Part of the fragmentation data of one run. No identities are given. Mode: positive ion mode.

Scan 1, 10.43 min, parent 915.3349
<mzs>609.864 610.872 611.879 612.885 613.890 614.895 912.410 915.331</mzs>
<intensities>0.05 0.48 0.49 0.33 0.13 0.02 0.01 1.00</intensities>

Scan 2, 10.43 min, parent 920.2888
<mzs>612.890 613.891 614.895 615.899 616.901</mzs>
<intensities>0.03 0.35 0.86 1.00 0.05</intensities>

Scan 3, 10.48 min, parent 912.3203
<mzs>203.179 264.267 269.228 287.238 327.292 339.292 565.517 591.534 599.507 601.521 603.536 605.554 607.850 608.858 609.863 610.870 611.503 611.883 612.881 613.515 614.622 615.533 625.517 627.540 630.620 894.862 895.777 912.317</mzs>
<intensities>0.06 0.07 0.06 0.12 0.05 0.07 0.08 1.00 0.30 0.13 0.10 0.06 0.13 0.15 0.15 0.11 0.06 0.07 0.04 0.24 0.06 0.33 0.25 0.10 0.08 0.34 0.30 0.90</intensities>

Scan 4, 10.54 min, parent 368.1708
<mzs>88.113 102.095 102.129 198.088 227.183 256.208 267.132 280.106 281.145 326.131 333.261 351.191 351.236 368.166</mzs>
<intensities>0.55 0.22 0.81 0.45 0.48 0.34 0.26 0.18 0.36 0.77 0.58 0.40 1.00 0.61</intensities>

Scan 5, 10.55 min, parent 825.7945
<mzs>239.235 523.469 524.475 551.504 552.507 579.530 580.536</mzs>
<intensities>0.01 0.02 0.04 0.50 1.00 0.02 0.02</intensities>

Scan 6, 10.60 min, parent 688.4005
<mzs>102.126 161.143 177.114 215.175 247.243 367.337 369.357 503.309</mzs>
<intensities>0.01 0.03 0.04 0.03 0.05 0.02 1.00 0.20</intensities>

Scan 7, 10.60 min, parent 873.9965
<mzs>163.151 263.236 264.248 337.271 573.490 574.495 574.590 575.505 576.506 576.605 577.518 578.527 594.614 599.501 599.527 600.506 600.527 600.615 601.511 602.503 602.525 616.624 786.600 786.612 856.747 856.803 856.843 856.872</mzs>
<intensities>0.04 0.07 0.02 0.02 0.10 0.12 0.16 0.57 1.00 0.09 0.08 0.08 0.05 0.19 0.08 0.51 0.13 0.08 0.12 0.03 0.13 0.05 0.02 0.03 0.29 0.02 0.16 0.07</intensities>

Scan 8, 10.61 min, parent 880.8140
<mzs>550.485 551.493 576.507 577.513 578.520 579.521 580.531 581.535 582.546 583.550 604.538 605.540 606.545 607.548 863.795 880.814</mzs>
<intensities>0.01 0.01 0.01 0.04 0.08 0.15 0.15 0.11 0.03 0.02 0.03 0.07 0.11 0.08 0.01 1.00</intensities>

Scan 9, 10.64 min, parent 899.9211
<mzs>337.281 369.352 575.512 577.512 578.521 597.474 599.497 600.504 600.592 600.614 601.485 601.516 602.520 602.645 604.522 626.516 864.768 882.759 882.796 882.808 882.872 899.931</mzs>
<intensities>0.06 0.21 0.04 0.10 0.18 0.06 0.33 0.61 0.06 0.19 0.10 0.40 1.00 0.07 0.11 0.09 0.08 0.51 0.05 0.06 0.10 0.04</intensities>

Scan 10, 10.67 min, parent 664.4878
<mzs>133.102 135.115 137.133 147.120 161.129 175.148 201.162 219.208 233.229 241.190 257.230 367.338 369.352 377.264 496.260 496.274 552.338 577.420 608.386 608.404 629.530 647.423 647.537 664.489</mzs>
<intensities>0.02 0.07 0.01 0.01 0.05 0.08 0.03 0.02 0.06 0.02 0.04 0.11 1.00 0.02 0.04 0.04 0.09 0.16 0.04 0.12 0.51 0.01 0.04 0.15</intensities>

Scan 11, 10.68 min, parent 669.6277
<mzs>135.116 136.121 147.117 148.120 149.130 161.132 162.136 176.153 244.214 245.220 259.236 260.245 288.275 369.352 370.356 371.358 372.362 652.597 669.627</mzs>
<intensities>0.01 0.01 0.02 0.01 0.01 0.02 0.02 0.01 0.02 0.01 0.01 0.01 0.01 0.24 0.81 1.00 0.45 0.01 0.61</intensities>

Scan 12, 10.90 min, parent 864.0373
<mzs>563.539 564.542 577.518 578.522 588.674 589.553 590.558 603.534 604.536 846.799 861.049</mzs>
<intensities>0.41 0.95 0.11 0.20 0.01 0.42 1.00 0.02 0.03 0.32 0.02</intensities>

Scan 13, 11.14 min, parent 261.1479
<mzs>88.111 98.976 99.980 101.953 102.132 109.108 118.972 140.003 141.042 142.038 150.069 158.999 159.035 160.002 160.038 180.181 201.068 219.126 244.109</mzs>
<intensities>0.48 1.00 0.22 0.12 0.07 0.11 0.11 0.66 0.08 0.12 0.17 0.09 0.26 0.39 0.26 0.09 0.29 0.20 0.11</intensities>

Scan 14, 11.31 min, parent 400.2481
<mzs>88.113 102.129 121.062 165.090 254.953 271.141 271.159 313.151 382.320 383.280 400.249</mzs>
<intensities>1.00 0.07 0.02 0.01 0.01 0.01 0.05 0.01 0.02 0.09 0.52</intensities>

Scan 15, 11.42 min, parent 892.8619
<mzs>323.098 369.351 549.489 563.534 565.550 575.380 577.518 591.570 593.587 605.550 607.565 612.614 619.601 621.623 647.633 675.674 799.621 815.645 827.659 845.664 857.708 875.717 875.844 892.861</mzs>
<intensities>0.03 0.02 0.01 0.03 0.01 0.05 0.13 0.19 0.74 0.06 0.01 0.01 0.76 0.04 0.05 0.01 0.02 0.03 0.21 0.02 0.26 0.06 0.15 1.00</intensities>

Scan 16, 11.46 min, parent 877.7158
<mzs>575.509 576.512 577.520 578.521 579.538 580.545 603.534 604.535 817.549 817.571 841.815 859.888 860.795 874.915 877.725</mzs>
<intensities>0.01 0.01 0.14 0.18 0.01 0.01 0.05 0.14 0.01 0.01 0.01 0.01 0.02 0.01 1.00</intensities>

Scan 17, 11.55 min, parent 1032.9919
<mzs>88.114 477.225 604.530 729.506 745.477 747.528 937.538 983.774 997.816 999.802 1015.835</mzs>
<intensities>0.10 0.17 0.04 0.28 0.05 0.04 0.05 0.60 0.14 1.00 0.35</intensities>

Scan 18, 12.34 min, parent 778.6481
<mzs>102.128 116.144 193.016 209.011 221.048 237.042 461.294 473.330 489.322 491.341 579.533 701.567 713.575 725.612 731.583 743.620 760.645 761.631 778.657</mzs>
<intensities>0.01 0.02 0.02 0.02 0.17 0.03 0.07 0.26 0.03 0.03 0.02 0.02 0.03 0.11 0.02 0.89 0.03 0.12 1.00</intensities>

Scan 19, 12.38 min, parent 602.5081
<mzs>88.113 217.124 385.319 525.216 537.263 542.900 555.256 585.335 602.516</mzs>
<intensities>0.42 0.01 0.01 0.03 0.02 0.01 0.01 0.01 1.00</intensities>

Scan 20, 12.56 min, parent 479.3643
<mzs>88.113 89.116</mzs>
<intensities>1.00 0.23</intensities>

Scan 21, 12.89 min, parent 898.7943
<mzs>263.235 337.270 339.288 575.503 577.517 597.484 599.501 600.508 601.517 603.533 625.517 863.745 881.757 898.782</mzs>
<intensities>0.01 0.01 0.01 0.01 0.03 0.01 0.22 0.01 0.32 0.03 0.02 0.01 0.12 1.00</intensities>

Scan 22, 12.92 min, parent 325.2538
<mzs>84.082 88.113 89.117 102.127 127.087 139.013 180.120 180.175 181.061 182.063 182.122 196.105 196.144 208.170 222.977 223.106 224.140 224.178 238.154 240.171 241.127 242.187 264.987 265.989 266.184 266.993 283.174 308.261</mzs>
<intensities>0.05 1.00 0.02 0.04 0.03 0.02 0.02 0.03 0.03 0.02 0.03 0.02 0.03 0.06 0.06 0.07 0.03 0.07 0.17 0.02 0.03 0.10 0.21 0.02 0.04 0.03 0.05 0.04</intensities>

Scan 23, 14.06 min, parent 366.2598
<mzs>88.113 102.129 201.046 223.111 257.213 263.018 279.093 279.178 282.181 283.174 283.210 324.192 331.250 349.255 349.299 366.263</mzs>
<intensities>0.76 0.01 0.09 0.02 0.01 0.01 1.00 0.02 0.02 0.02 0.01 0.02 0.05 0.01 0.02 0.25</intensities>

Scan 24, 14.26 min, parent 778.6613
<mzs>102.128 116.143 193.016 209.010 221.047 237.041 461.292 473.328 489.326 491.338 579.529 701.574 713.569 725.608 731.583 743.619 760.658 761.631 778.654</mzs>
<intensities>0.01 0.02 0.03 0.02 0.16 0.03 0.07 0.28 0.03 0.04 0.02 0.02 0.03 0.10 0.04 1.00 0.02 0.12 1.00</intensities>

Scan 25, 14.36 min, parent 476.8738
<mzs>59.060 86.098 88.114 102.130 105.028 128.953 263.018 269.032 294.944 329.836 348.005 356.930 356.999 394.231 398.838 398.856 398.946 416.815 416.850 416.909 416.961 417.018 432.974 433.034 440.875 458.803 458.883 460.289</mzs>
<intensities>0.10 0.16 0.40 0.21 0.17 0.51 0.45 0.45 0.15 0.08 0.40 0.64 0.24 0.84 0.63 0.51 0.25 0.09 0.52 0.69 0.61 0.17 0.84 0.26 0.18 0.41 0.36 1.00</intensities>

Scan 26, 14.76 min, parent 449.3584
<mzs>59.063 102.128 350.343</mzs>
<intensities>1.00 0.05 0.01</intensities>

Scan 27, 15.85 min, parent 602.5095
<mzs>88.113 217.120 384.321 385.322 420.816 498.884 524.788 525.221 537.258 585.338 602.517</mzs>
<intensities>0.49 0.02 0.01 0.01 0.01 0.01 0.01 0.02 0.01 0.01 1.00</intensities>

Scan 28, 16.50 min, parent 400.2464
<mzs>88.113 102.128 121.064 271.152 295.974 311.293 313.198 339.976 383.277 400.250</mzs>
<intensities>1.00 0.04 0.01 0.04 0.01 0.03 0.01 0.03 0.07 0.48</intensities>

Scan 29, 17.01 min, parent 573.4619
<mzs>59.063 88.112 102.131 182.160 252.986 253.982 355.279 356.282 356.298 384.322 413.265 415.275 440.376 513.193 522.307 538.337 573.465</mzs>
<intensities>0.18 0.01 0.01 0.01 0.01 0.01 0.01 0.01 0.01 0.02 0.01 0.02 0.01 0.02 0.02 0.02 1.00</intensities>

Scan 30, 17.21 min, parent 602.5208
<mzs>88.113 212.174 217.121 385.324 413.258 462.857 524.794 525.214 542.944 602.517</mzs>
<intensities>0.43 0.01 0.01 0.01 0.01 0.01 0.01 0.02 0.01 1.00</intensities>

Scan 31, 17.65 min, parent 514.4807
<mzs>88.113 102.128 116.144 289.973 301.134 413.266 429.239 514.482</mzs>
<intensities>0.81 0.03 0.01 0.01 0.01 0.57 0.02 1.00</intensities>

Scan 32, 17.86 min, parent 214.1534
<mzs>59.062 60.084 67.057 70.063 77.041 81.073 84.044 84.081 85.041 86.061 88.113 89.117 102.132 113.035 123.082 127.035 127.086 131.088 155.081 171.109 172.103 172.142 172.149 173.131 184.114 197.086 197.128 214.152</mzs>
<intensities>0.01 0.02 0.01 0.01 0.01 0.01 0.02 0.03 0.16 0.02 0.12 0.02 0.02 0.34 0.01 0.13 0.28 0.03 0.31 0.01 0.04 0.01 0.02 0.01 0.01 0.02 0.61 1.00</intensities>

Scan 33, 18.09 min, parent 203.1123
<mzs>60.050 82.999 98.097 101.009 101.950 101.976 102.087 102.095 102.128 102.969 111.002 128.951 142.973 143.018 143.055 151.073 157.075 158.096 159.114 161.066 161.094 161.966 173.105 185.093 186.114 187.124 188.136 203.112</mzs>
<intensities>0.03 1.00 0.02 0.72 0.05 0.05 0.02 0.04 0.11 0.03 0.03 0.09 0.03 0.20 0.88 0.03 0.07 0.03 0.02 0.06 0.03 0.06 0.13 0.03 0.12 0.04 0.08 0.51</intensities>

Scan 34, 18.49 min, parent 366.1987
<mzs>84.082 88.114 127.086 155.984 181.060 200.015 201.046 222.117 223.107 236.936 243.996 246.097 262.001 264.947 265.127 279.093 279.181 282.179 283.138 283.170 296.909 306.157 307.191 324.185 331.254 348.282 349.286 366.200</mzs>
<intensities>0.02 0.43 0.02 0.02 0.03 0.02 0.12 0.02 0.10 0.03 0.02 0.02 0.03 0.02 0.06 1.00 0.02 0.07 0.02 0.02 0.02 0.02 0.02 0.05 0.03 0.02 0.03 0.51</intensities>

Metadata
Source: Homo sapiens
Clinical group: healthy control
Treatment: rest
Material: plasma
Method: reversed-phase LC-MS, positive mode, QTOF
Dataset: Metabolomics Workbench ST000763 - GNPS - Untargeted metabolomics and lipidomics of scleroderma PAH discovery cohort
